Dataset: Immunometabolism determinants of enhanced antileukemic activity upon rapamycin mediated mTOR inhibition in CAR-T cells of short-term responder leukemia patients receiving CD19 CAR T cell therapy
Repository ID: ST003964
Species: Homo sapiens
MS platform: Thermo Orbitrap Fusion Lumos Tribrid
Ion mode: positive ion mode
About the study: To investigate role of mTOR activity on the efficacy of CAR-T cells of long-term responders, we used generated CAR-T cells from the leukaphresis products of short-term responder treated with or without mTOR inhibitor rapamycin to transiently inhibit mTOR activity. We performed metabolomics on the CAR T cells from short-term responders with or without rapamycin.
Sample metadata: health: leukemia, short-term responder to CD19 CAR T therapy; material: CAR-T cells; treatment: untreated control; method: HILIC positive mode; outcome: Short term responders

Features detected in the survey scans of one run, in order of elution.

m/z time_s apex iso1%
111.0804 41 2.5e5 -
121.1012 41 2.3e5 -
128.1070 41 1.6e5 -
147.0552 41 1.6e5 -
156.1383 41 1.6e5 -
152.1070 41 1.3e5 -
211.9972 41 1.2e5 -
125.0710 41 3.7e5 -
103.9554 42 1.4e6 -
145.9792 42 3.9e5 -
290.2692 42 1.8e5 -
222.1490 43 1.4e5 -
109.0648 43 1.4e5 -
293.2225 43 1.3e5 -
253.0205 44 1.1e6 -
157.1699 44 1.5e5 -
212.9914 44 1.5e5 -
258.2064 44 1.4e5 -
108.0808 44 1.3e5 -
144.9769 44 2.2e5 -
180.1020 44 1.4e5 -
548.3273 44 1.3e5 -
123.1168 45 2.0e5 -
310.2014 46 2.8e5 -
212.1645 46 1.5e5 -
123.9643 46 5.8e5 -
244.1908 46 2.6e5 -
131.1624 46 1.5e5 -
336.2018 46 1.4e5 -
346.1314 46 1.2e5 -
121.9661 47 1.3e6 -
230.1400 47 3.4e5 -
193.0064 47 1.9e5 -
337.1426 47 1.5e5 -
200.1281 47 1.5e5 -
121.9662 49 1.4e6 -
81.0447 49 6.9e5 -
102.1308 49 1.8e5 -
179.1180 49 1.9e5 -
137.0961 49 1.8e5 -
100.0757 50 7.3e5 -
115.0754 50 1.7e5 -
283.1752 50 1.6e5 -
364.1422 50 1.5e5 -
139.1230 50 6.4e5 12
289.2569 50 4.9e5 -
397.9629 50 2.1e5 -
169.9660 50 1.7e5 -
277.1911 50 1.7e5 -
113.0597 50 1.5e5 -
231.1240 50 1.3e5 -
197.1284 50 1.2e5 -
138.0913 51 5.3e5 -
123.0998 51 4.3e5 -
454.4254 51 2.3e5 -
211.9932 53 3.7e5 -
116.1070 53 2.5e5 -
99.0441 53 1.9e5 -
101.0597 53 1.5e5 -
230.2479 53 1.2e5 -
270.2428 53 1.2e5 -
251.1853 54 1.8e5 -
144.9766 54 2.6e5 -
233.9150 56 1.9e5 -
492.3235 56 1.1e6 27
419.2349 56 3.9e5 28
279.0934 56 2.5e5 -
363.1719 57 2.3e5 -
896.7688 57 4.3e5 68
870.7528 57 4.0e5 66
844.7372 57 1.9e5 -
144.9914 57 1.4e5 -
898.7834 58 9.0e5 65
758.2212 58 8.5e5 67
848.7684 58 6.9e5 69
874.7838 58 6.8e5 60
872.7676 58 4.6e5 60
144.9889 58 4.3e5 -
846.7524 58 4.2e5 47
822.7524 58 3.9e5 50
575.5032 58 2.6e5 -
235.9131 58 2.0e5 -
482.4048 58 1.9e5 -
147.9774 58 1.8e5 -
876.7993 59 8.1e5 -
721.5065 59 7.8e5 31
777.2325 59 7.6e5 75
877.8030 59 7.3e5 -
700.6445 59 7.0e5 58
626.2152 59 6.4e5 57
850.2506 59 5.5e5 85
621.5447 59 3.8e5 -
607.3910 59 3.2e5 -
607.5663 59 3.1e5 -
672.6131 59 2.8e5 -
399.3467 59 2.4e5 -
452.3944 59 1.5e5 -
702.2131 59 1.5e6 69
519.1384 59 1.0e6 37
698.4984 59 9.9e5 51
656.5819 59 8.8e5 47
776.2314 59 8.0e5 -
577.5188 59 5.3e5 49
639.3398 59 3.9e5 -
549.4878 59 3.7e5 -
662.5710 59 2.9e5 -
603.5350 59 2.7e5 -
628.5512 59 2.3e5 -
547.3996 59 1.5e5 -
214.2530 59 1.4e5 -
79.0416 59 1.2e5 -
612.1630 60 1.1e6 -
429.0888 60 1.1e6 41
503.1076 60 1.0e6 53
613.1632 60 9.0e5 -
686.1792 60 6.9e5 49
308.0258 60 6.2e5 -
614.1617 60 5.9e5 -
415.0369 60 5.0e5 -
605.5503 60 4.6e5 -
447.1176 60 3.8e5 -
670.4674 60 3.4e5 -
359.0286 60 3.2e5 -
634.6508 60 2.6e5 -
300.2019 60 2.3e5 -
678.3311 60 2.1e5 -
388.2541 60 1.9e5 -
70.9230 60 1.5e6 -
299.0619 60 1.4e6 21
445.1200 60 1.3e6 -
72.7046 60 1.2e6 -
281.0511 60 9.3e5 26
72.8148 60 9.1e5 -
322.0778 60 9.0e5 -
70.9242 60 6.4e5 -
653.5718 60 5.3e5 -
373.0803 60 4.3e5 -
415.3418 60 4.2e5 -
355.2843 60 3.9e5 -
337.0238 60 3.7e5 -
552.1968 60 3.4e5 -
159.3256 60 3.2e5 -
71.0345 60 2.9e5 -
249.0584 60 2.0e5 -
213.1132 60 1.8e5 -
114.0733 60 1.7e5 -
393.0864 61 8.1e5 -
446.1206 61 6.5e5 -
681.6023 61 6.2e5 51
539.2557 61 2.7e5 -
159.3293 61 2.4e5 -
163.5823 61 2.4e5 -
163.5857 61 2.4e5 -
659.2865 61 4.6e5 67
717.6426 61 3.3e5 -
411.1804 61 2.8e5 -
606.5536 61 2.1e5 -
199.1805 61 1.9e5 -
368.4250 61 1.8e5 -
297.0827 62 1.4e6 -
81.0447 62 8.8e5 -
463.1307 62 7.6e5 40
637.3557 62 6.9e5 -
263.1279 62 6.9e5 -
480.1570 62 4.2e5 -
391.2513 62 4.2e5 -
224.0633 62 3.6e5 -
682.3626 62 3.4e5 -
299.0792 62 2.1e5 -
526.4310 62 1.6e5 -
589.3271 63 5.3e5 -
385.3465 63 5.2e5 -
399.2507 63 4.7e5 -
391.2844 63 4.5e5 -
521.1175 63 4.3e5 -
331.1458 63 4.1e5 -
579.1672 63 3.2e5 -
235.1483 63 3.0e5 -
149.0449 63 2.5e5 -
399.1931 63 1.3e6 -
741.3995 63 8.7e5 50
716.6394 63 7.9e5 -
653.3001 63 7.8e5 -
267.1228 63 7.4e5 -
323.1854 63 7.0e5 -
688.6081 63 5.8e5 -
162.0087 63 4.5e5 -
561.3056 63 4.0e5 -
271.0143 63 4.0e5 -
233.9149 63 3.9e5 -
850.7825 63 3.7e5 -
221.1174 63 3.6e5 -
624.6274 63 3.5e5 -
564.2950 63 3.3e5 -
547.2687 63 3.0e5 -
579.5339 63 2.5e5 -
167.0554 63 2.2e5 -
163.0754 63 2.0e5 -
673.2816 64 1.4e6 48
604.6029 64 1.2e6 43
622.6132 64 1.0e6 25
670.3273 64 7.6e5 -
627.2845 64 7.2e5 -
646.6133 64 6.3e5 43
628.6025 64 6.1e5 65
689.4257 64 5.9e5 50
395.2428 64 5.7e5 -
447.0991 64 4.5e5 -
321.2427 64 3.7e5 -
690.3081 64 3.3e5 -
878.8088 64 3.0e5 -
75.9273 64 2.7e5 -
137.0961 64 2.1e5 -
548.5397 64 8.5e5 40
211.1693 64 7.2e5 -
181.1588 64 6.6e5 -
427.2358 64 5.2e5 -
282.2793 64 4.5e5 -
602.5871 64 4.3e5 -
405.1592 64 4.2e5 -
729.3881 64 4.1e5 -
156.1383 64 3.7e5 -
449.1491 64 3.5e5 -
237.1851 64 3.3e5 -
576.5717 64 3.3e5 -
250.0253 64 3.2e5 -
128.1070 64 3.1e5 -
421.1175 64 3.1e5 -
170.1540 64 2.9e5 -
343.1303 64 2.7e5 -
195.1380 64 2.2e5 -
272.2221 64 2.2e5 -
303.2320 64 1.9e5 -
264.2686 65 1.4e6 -
439.3396 65 1.4e6 24
163.1481 65 1.0e6 -
337.2013 65 1.0e6 -
81.0698 65 1.0e6 -
398.3415 65 8.5e5 -
227.1643 65 7.8e5 -
566.5506 65 7.2e5 -
193.1586 65 6.9e5 -
543.3430 65 6.4e5 -
518.4929 65 6.0e5 48
376.2597 65 5.7e5 -
722.4464 65 5.6e5 -
413.1962 65 5.3e5 -
114.0913 65 4.9e5 -
254.2116 65 4.2e5 -
536.5039 65 4.1e5 -
368.3159 65 3.6e5 -
506.4935 65 3.4e5 -
175.1482 65 3.1e5 -
340.3576 65 2.8e5 -
245.1748 65 2.8e5 -
147.1168 65 2.7e5 -
393.2858 65 2.6e5 -
125.0709 65 2.4e5 -
351.1804 65 2.4e5 -
109.1011 65 1.2e6 -
133.1012 65 8.7e5 -
123.9643 65 8.4e5 -
284.2949 65 7.6e5 -
149.0961 65 5.9e5 -
492.4775 65 4.6e5 -
189.1123 65 4.6e5 -
397.3678 65 4.1e5 -
171.1017 65 3.7e5 -
268.9233 65 3.5e5 -
149.1326 65 3.3e5 -
571.2215 65 2.9e5 -
510.4877 65 2.7e5 -
203.1067 65 2.5e5 -
192.1383 66 1.0e6 20
354.3366 66 7.9e5 -
369.3363 66 7.5e5 -
387.3470 66 7.2e5 -
256.2636 66 6.9e5 -
404.3736 66 5.5e5 -
268.1392 66 5.1e5 -
385.1775 66 4.8e5 -
79.0416 66 4.6e5 -
371.3155 66 3.3e5 -
131.0855 66 3.2e5 -
151.1482 66 3.2e5 -
400.3059 66 2.9e5 -
452.3945 66 2.8e5 -
297.2791 66 2.2e5 -
249.2578 67 1.5e6 -
123.1168 67 8.4e5 -
411.3471 67 8.0e5 -
80.0494 67 7.4e5 -
97.1012 67 7.0e5 -
159.0804 67 5.5e5 -
438.3786 67 4.0e5 -
137.1325 67 3.7e5 -
111.1168 67 3.7e5 -
471.3678 67 3.7e5 -
352.3210 67 1.4e6 23
422.3113 67 1.4e6 -
397.3313 67 6.3e5 -
229.1427 67 4.7e5 -
468.3319 67 3.7e5 -
153.0910 67 2.2e5 -
506.4048 68 8.9e5 -
611.1568 68 5.4e5 -
444.3319 68 5.3e5 -
401.3264 68 4.0e5 -
424.3633 68 3.2e5 -
235.1542 68 2.9e5 -
109.0647 68 2.7e5 -
336.3261 68 1.1e6 -
263.2370 68 9.8e5 -
509.2797 68 8.0e5 -
482.4047 68 7.9e5 -
523.2216 68 7.5e5 -
418.3534 68 5.4e5 -
97.0648 68 5.4e5 -
254.1598 68 5.0e5 -
245.2264 68 5.0e5 -
101.0597 68 3.8e5 -
496.4207 68 3.5e5 -
121.1012 68 3.5e5 -
326.3050 68 3.5e5 -
88.8205 68 2.8e5 -
235.2421 68 2.3e5 -
139.0754 68 2.1e5 -
353.2681 69 9.3e5 -
417.2030 69 6.4e5 -
540.4469 69 5.1e5 -
341.2685 69 5.1e5 -
178.2874 69 4.9e5 -
117.0698 69 4.8e5 -
371.2793 69 3.9e5 -
500.2431 69 3.7e5 -
250.0252 69 2.9e5 -
326.1961 69 2.6e5 -
115.0753 69 2.6e5 -
362.2901 70 1.5e6 21
224.1857 70 1.4e6 -
73.0648 70 1.4e6 -
131.1066 70 1.2e6 -
345.2635 70 5.6e5 -
103.8022 70 5.2e5 -
468.3892 70 4.7e5 -
656.3153 70 4.4e5 -
103.8042 70 3.6e5 -
111.0440 70 2.6e5 -
85.0284 70 1.7e5 -
375.3105 70 1.4e6 -
460.2693 70 1.3e6 -
103.0753 70 1.2e6 -
526.4307 70 9.9e5 -
105.9535 70 9.2e5 -
103.0542 70 8.6e5 -
453.1673 70 7.9e5 -
245.1362 70 7.6e5 -
104.0620 70 6.4e5 -
279.1227 70 5.6e5 -
106.0651 70 5.6e5 -
179.0353 70 4.9e5 -
448.2334 70 4.3e5 -
277.1072 70 3.4e5 -
147.9773 70 2.3e5 -
181.0333 70 1.9e5 -
121.0648 71 1.5e6 -
431.2065 71 1.2e6 -
445.2324 71 1.2e6 -
570.4571 71 1.0e6 -
556.4415 71 9.1e5 -
512.4152 71 6.6e5 -
369.2633 71 6.3e5 -
146.0964 71 3.9e5 -
106.0863 71 2.2e5 -
99.0441 71 2.1e5 -
446.3840 71 1.0e6 -
446.2512 71 9.6e5 -
614.4835 71 8.6e5 -
171.1492 71 7.6e5 -
658.5107 71 7.6e5 -
311.1855 71 7.2e5 -
294.2066 71 4.9e5 -
279.0934 71 2.4e5 -
820.6209 72 1.5e6 55
818.6043 72 8.6e5 -
240.1442 72 8.5e5 -
522.5973 72 5.4e5 -
858.5981 72 5.3e5 -
716.5587 73 1.5e6 45
87.3998 73 9.8e5 -
798.5982 73 9.6e5 58
802.6299 73 9.3e5 -
822.6372 73 9.1e5 -
842.6625 73 6.7e5 -
98.9841 73 6.2e5 -
738.5423 73 6.1e5 -
862.6302 73 5.9e5 -
856.5840 73 5.5e5 -
87.5115 73 5.3e5 -
800.6519 73 4.7e5 -
